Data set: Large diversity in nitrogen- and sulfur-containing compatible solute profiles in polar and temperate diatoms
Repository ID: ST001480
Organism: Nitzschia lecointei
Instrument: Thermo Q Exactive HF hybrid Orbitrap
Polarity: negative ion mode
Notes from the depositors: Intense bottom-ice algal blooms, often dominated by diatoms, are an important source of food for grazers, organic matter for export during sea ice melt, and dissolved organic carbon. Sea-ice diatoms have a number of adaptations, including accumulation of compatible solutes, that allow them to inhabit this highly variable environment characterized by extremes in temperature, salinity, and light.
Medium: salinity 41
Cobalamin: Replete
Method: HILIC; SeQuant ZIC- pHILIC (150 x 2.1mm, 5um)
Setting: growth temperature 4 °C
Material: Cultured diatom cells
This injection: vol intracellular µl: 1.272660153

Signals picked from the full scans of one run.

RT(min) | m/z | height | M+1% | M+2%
11.68 | 144.056 | 1.8e5 | - | -
11.68 | 172.062 | 1.6e5 | - | -
11.70 | 214.080 | 2.6e5 | - | -
11.70 | 111.019 | 1.0e5 | - | -
11.70 | 228.070 | 8.9e4 | - | -
11.70 | 103.003 | 8.5e4 | - | -
11.71 | 74.024 | 2.6e5 | - | -
11.73 | 102.027 | 4.3e5 | - | -
11.73 | 61.998 | 2.4e5 | - | -
11.73 | 227.458 | 2.1e5 | - | -
11.73 | 91.021 | 1.5e5 | - | -
11.73 | 148.032 | 1.0e5 | - | -
11.73 | 173.011 | 8.3e4 | - | -
11.74 | 181.014 | 3.4e5 | - | -
11.74 | 339.905 | 1.8e5 | - | -
11.74 | 112.998 | 1.0e5 | - | -
11.76 | 96.969 | 5.7e5 | - | -
11.76 | 60.957 | 3.3e5 | - | -
11.76 | 78.918 | 2.3e5 | - | -
11.77 | 77.053 | 7.1e5 | - | -
11.77 | 487.131 | 6.9e5 | - | -
11.77 | 170.009 | 1.5e5 | - | -
11.79 | 61.036 | 3.2e5 | - | -
11.79 | 61.027 | 2.7e5 | - | -
11.79 | 166.014 | 2.2e5 | - | -
11.79 | 99.008 | 2.1e5 | - | -
11.79 | 184.994 | 1.8e5 | - | -
11.79 | 120.037 | 1.8e5 | - | -
11.79 | 166.996 | 1.7e5 | - | -
11.80 | 73.028 | 5.8e5 | - | -
11.80 | 474.147 | 1.5e5 | - | -
11.82 | 122.024 | 1.7e5 | - | -
11.82 | 115.039 | 1.1e5 | - | -
11.83 | 82.029 | 4.4e5 | - | -
11.83 | 130.040 | 4.1e5 | - | -
11.83 | 108.019 | 1.4e5 | - | -
11.85 | 96.969 | 5.0e5 | - | -
11.85 | 148.051 | 4.1e5 | - | -
11.85 | 107.024 | 1.9e5 | - | -
11.85 | 72.992 | 1.4e5 | - | -
